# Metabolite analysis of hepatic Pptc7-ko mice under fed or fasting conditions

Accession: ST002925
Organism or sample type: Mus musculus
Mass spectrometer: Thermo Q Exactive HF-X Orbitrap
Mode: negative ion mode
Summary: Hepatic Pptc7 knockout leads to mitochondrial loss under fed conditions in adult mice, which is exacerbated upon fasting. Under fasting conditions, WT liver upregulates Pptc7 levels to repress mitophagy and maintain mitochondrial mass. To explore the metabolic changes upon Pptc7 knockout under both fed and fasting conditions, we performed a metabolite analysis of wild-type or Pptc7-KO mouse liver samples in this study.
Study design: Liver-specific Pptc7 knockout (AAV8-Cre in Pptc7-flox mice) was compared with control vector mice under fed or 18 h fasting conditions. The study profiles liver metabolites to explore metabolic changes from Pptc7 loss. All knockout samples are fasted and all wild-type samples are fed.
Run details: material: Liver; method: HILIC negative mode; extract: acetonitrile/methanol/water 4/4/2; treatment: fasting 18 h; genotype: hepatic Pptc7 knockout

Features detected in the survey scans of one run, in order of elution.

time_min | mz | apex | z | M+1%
12.27 | 112.9845 | 6.3e5 | - | -
12.30 | 123.9010 | 6.5e5 | - | -
12.31 | 140.9856 | 1.3e6 | - | -
12.31 | 330.9014 | 1.0e6 | - | -
12.31 | 146.8497 | 6.2e5 | - | -
12.33 | 74.0236 | 1.3e6 | - | -
12.33 | 155.1239 | 6.1e5 | - | -
12.33 | 387.1172 | 2.6e6 | 1 | 15
12.33 | 154.8759 | 1.3e6 | - | -
12.33 | 172.8099 | 1.1e6 | - | -
12.37 | 124.0063 | 1.1e6 | - | -
12.38 | 114.9352 | 7.0e5 | - | -
12.40 | 202.9383 | 2.0e6 | 1 | 5
12.41 | 221.0596 | 4.9e6 | 1 | 7
12.41 | 243.0417 | 1.2e6 | - | -
12.44 | 91.0291 | 1.2e6 | - | -
12.44 | 274.1406 | 8.5e5 | - | -
12.45 | 124.0063 | 1.2e6 | - | -
12.46 | 337.0007 | 1.2e6 | - | -
12.47 | 174.9465 | 3.0e6 | - | -
12.48 | 133.0133 | 1.6e6 | - | -
12.48 | 275.0681 | 1.2e6 | 1 | 9
12.50 | 141.0469 | 7.2e5 | - | -
12.55 | 133.0132 | 1.7e6 | - | -
12.57 | 134.0462 | 7.6e5 | - | -
12.57 | 211.0007 | 6.5e5 | - | -
12.59 | 218.1391 | 7.4e5 | - | -
12.59 | 123.9010 | 6.5e5 | - | -
12.61 | 76.9689 | 8.5e5 | - | -
12.71 | 140.9853 | 1.1e6 | - | -
12.75 | 136.9902 | 1.9e6 | - | -
12.75 | 141.0475 | 6.4e5 | - | -
12.76 | 124.0006 | 1.3e6 | - | -
12.77 | 154.9651 | 6.0e5 | - | -
12.79 | 91.0291 | 1.2e6 | - | -
12.79 | 154.8759 | 7.0e5 | - | -
12.79 | 172.9166 | 6.1e5 | - | -
12.79 | 127.0002 | 1.3e6 | - | -
12.86 | 133.0133 | 2.6e6 | - | -
12.86 | 373.9434 | 1.9e6 | 1 | 12
12.86 | 313.9768 | 1.4e6 | - | -
12.86 | 355.9329 | 1.4e6 | 1 | 13
12.86 | 391.9540 | 1.2e6 | 1 | 15
12.86 | 124.0063 | 1.0e6 | - | -
12.86 | 303.0125 | 9.6e5 | - | -
12.86 | 237.9882 | 8.7e5 | - | -
12.86 | 469.9310 | 7.7e5 | 1 | 19
12.86 | 281.0306 | 7.0e5 | - | -
12.86 | 451.9208 | 6.7e5 | 1 | 30
12.86 | 377.9149 | 6.5e5 | 1 | 18
12.86 | 114.9352 | 5.9e5 | - | -
12.87 | 296.9654 | 6.4e5 | - | -
12.94 | 116.9275 | 7.5e5 | - | -
12.97 | 76.9689 | 9.3e5 | - | -
13.04 | 154.0266 | 1.9e6 | - | -
13.04 | 140.9853 | 1.3e6 | - | -
13.04 | 172.9146 | 6.7e5 | - | -
13.08 | 76.9689 | 1.1e6 | - | -
13.08 | 155.1246 | 8.0e5 | - | -
13.08 | 173.1030 | 7.5e5 | - | -
13.12 | 96.9750 | 1.4e6 | - | -
13.12 | 234.9136 | 7.9e5 | - | -
13.12 | 76.9689 | 1.0e6 | - | -
13.13 | 252.9239 | 1.5e6 | - | -
13.15 | 155.0355 | 6.7e5 | - | -
13.16 | 172.9986 | 6.6e5 | - | -
13.21 | 423.0295 | 7.5e5 | - | -
13.21 | 173.1030 | 7.1e5 | - | -
13.35 | 154.8751 | 1.1e6 | - | -
13.35 | 76.9689 | 1.1e6 | - | -
13.35 | 155.1247 | 1.0e6 | - | -
13.35 | 173.1031 | 1.0e6 | - | -
13.35 | 141.1233 | 5.9e5 | - | -
13.44 | 136.9902 | 2.2e6 | - | -
13.44 | 247.0486 | 7.4e5 | - | -
13.44 | 154.9672 | 6.5e5 | - | -
13.44 | 172.9170 | 6.1e5 | - | -
13.45 | 116.9275 | 9.3e5 | - | -
13.45 | 230.0219 | 6.3e5 | - | -
13.47 | 84.9501 | 1.6e6 | - | -
13.53 | 155.0351 | 7.7e5 | - | -
13.54 | 136.9902 | 2.3e6 | - | -
13.57 | 133.0132 | 1.9e6 | - | -
13.61 | 130.9563 | 8.9e5 | - | -
13.62 | 76.9689 | 1.2e6 | - | -
13.67 | 84.9501 | 1.7e6 | - | -
13.67 | 103.0390 | 1.1e6 | - | -
13.74 | 136.9349 | 7.1e5 | - | -
13.74 | 134.0462 | 6.2e5 | - | -
13.76 | 91.0291 | 1.3e6 | - | -
13.77 | 140.9852 | 1.2e6 | - | -
13.78 | 76.9689 | 1.2e6 | - | -
13.81 | 155.0353 | 7.8e5 | - | -
13.83 | 95.9791 | 1.4e6 | - | -
13.89 | 84.9501 | 1.7e6 | - | -
13.89 | 133.0132 | 1.7e6 | - | -
13.89 | 192.0423 | 9.6e5 | - | -
13.92 | 172.9996 | 6.5e5 | - | -
13.93 | 84.9501 | 1.6e6 | - | -
13.94 | 136.9902 | 2.6e6 | - | -
13.94 | 140.9851 | 1.1e6 | - | -
13.98 | 136.9902 | 2.4e6 | - | -
13.99 | 172.9975 | 7.3e5 | - | -
14.01 | 133.0132 | 1.6e6 | 1 | 6
14.01 | 172.9146 | 7.0e5 | - | -
14.05 | 84.9500 | 1.6e6 | - | -
14.06 | 76.9688 | 1.3e6 | - | -
14.07 | 154.9647 | 7.7e5 | - | -
14.09 | 335.9022 | 7.6e5 | - | -
14.18 | 136.9902 | 2.3e6 | - | -
14.20 | 73.0284 | 1.0e6 | - | -
14.20 | 140.9072 | 1.0e6 | - | -
14.22 | 155.0375 | 6.9e5 | - | -
14.23 | 136.9902 | 2.5e6 | - | -
14.23 | 84.9501 | 1.6e6 | - | -
14.24 | 78.9580 | 2.6e6 | - | -
14.24 | 140.9852 | 1.2e6 | - | -
14.25 | 133.0132 | 1.8e6 | - | -
14.26 | 194.9052 | 9.8e5 | - | -
14.27 | 191.0191 | 7.2e5 | - | -
14.29 | 76.9689 | 1.1e6 | - | -
14.30 | 82.9531 | 4.9e6 | - | -
14.31 | 140.9851 | 1.2e6 | - | -
14.32 | 96.9685 | 2.7e6 | - | -
14.33 | 133.0132 | 1.7e6 | - | -
14.36 | 76.9689 | 1.2e6 | - | -
14.39 | 140.9852 | 1.1e6 | - | -
14.39 | 75.0077 | 6.8e5 | - | -
14.39 | 172.9966 | 6.1e5 | - | -
14.40 | 155.1285 | 7.9e5 | - | -
14.43 | 136.9349 | 6.6e5 | - | -
14.44 | 140.9852 | 1.3e6 | - | -
14.45 | 91.0291 | 1.3e6 | - | -
14.45 | 154.9671 | 6.8e5 | - | -
14.48 | 155.0356 | 8.9e5 | - | -
14.50 | 336.8983 | 2.5e6 | - | -
14.53 | 134.0462 | 1.5e6 | - | -
14.57 | 76.9689 | 1.1e6 | - | -
14.59 | 172.9982 | 7.6e5 | - | -
14.60 | 134.0462 | 1.5e6 | - | -
14.62 | 120.0373 | 1.2e6 | - | -
14.65 | 136.9349 | 6.4e5 | - | -
14.66 | 155.0372 | 7.2e5 | - | -
14.68 | 140.9852 | 1.2e6 | - | -
14.72 | 140.9852 | 1.2e6 | - | -
14.74 | 96.9685 | 2.1e6 | - | -
14.75 | 214.9679 | 1.2e6 | - | -
14.75 | 120.0373 | 1.1e6 | - | -
14.76 | 84.9501 | 1.7e6 | - | -
14.76 | 76.9689 | 1.2e6 | - | -
14.77 | 414.8744 | 6.3e5 | - | -
14.78 | 96.9685 | 2.2e6 | - | -
14.78 | 140.9852 | 1.5e6 | - | -
14.82 | 469.8851 | 3.4e6 | - | -
14.86 | 136.9349 | 7.2e5 | - | -
14.89 | 96.9685 | 2.0e6 | - | -
14.89 | 84.9501 | 1.6e6 | - | -
14.90 | 511.8090 | 8.3e5 | - | -
14.91 | 124.0063 | 1.2e6 | - | -
14.91 | 154.9657 | 8.6e5 | - | -
14.91 | 172.9167 | 7.7e5 | - | -
14.94 | 136.9348 | 5.9e5 | - | -
14.98 | 136.9902 | 2.6e6 | - | -
14.98 | 237.9499 | 1.5e6 | - | -
14.98 | 76.9689 | 1.3e6 | - | -
14.98 | 491.8012 | 1.1e6 | - | -
14.98 | 474.8407 | 8.6e5 | - | -
14.98 | 396.8644 | 8.1e5 | - | -
14.99 | 96.9685 | 2.2e6 | - | -
14.99 | 140.9852 | 1.3e6 | - | -
15.00 | 155.9459 | 2.8e6 | - | -
15.01 | 136.9349 | 6.8e5 | - | -
15.06 | 140.9851 | 1.1e6 | - | -
15.06 | 155.0348 | 8.1e5 | - | -
15.06 | 353.8566 | 6.7e5 | - | -
15.08 | 116.0244 | 1.1e6 | - | -
15.08 | 172.9998 | 7.8e5 | - | -
15.11 | 155.1285 | 6.8e5 | - | -
15.12 | 140.9852 | 1.4e6 | - | -
15.15 | 91.0291 | 1.3e6 | - | -
15.16 | 451.8745 | 9.7e5 | - | -
15.16 | 112.9845 | 6.4e5 | - | -
15.16 | 140.9851 | 1.4e6 | - | -
15.16 | 103.0390 | 1.0e6 | - | -
15.23 | 96.9686 | 1.9e6 | - | -
15.26 | 136.9902 | 2.7e6 | - | -
15.26 | 91.0290 | 1.3e6 | - | -
15.29 | 84.9501 | 1.8e6 | - | -
15.33 | 136.9902 | 2.6e6 | - | -
15.35 | 155.0374 | 7.5e5 | - | -
15.36 | 393.9038 | 1.7e6 | - | -
15.36 | 172.9978 | 8.0e5 | - | -
15.37 | 210.9310 | 5.1e6 | - | -
15.37 | 154.8755 | 2.5e6 | - | -
15.37 | 172.8094 | 2.3e6 | - | -
15.37 | 232.6934 | 1.3e6 | - | -
15.37 | 91.0291 | 1.2e6 | - | -
15.37 | 140.9072 | 1.1e6 | - | -
15.37 | 295.9198 | 1.1e6 | - | -
15.39 | 88.0393 | 8.1e5 | - | -
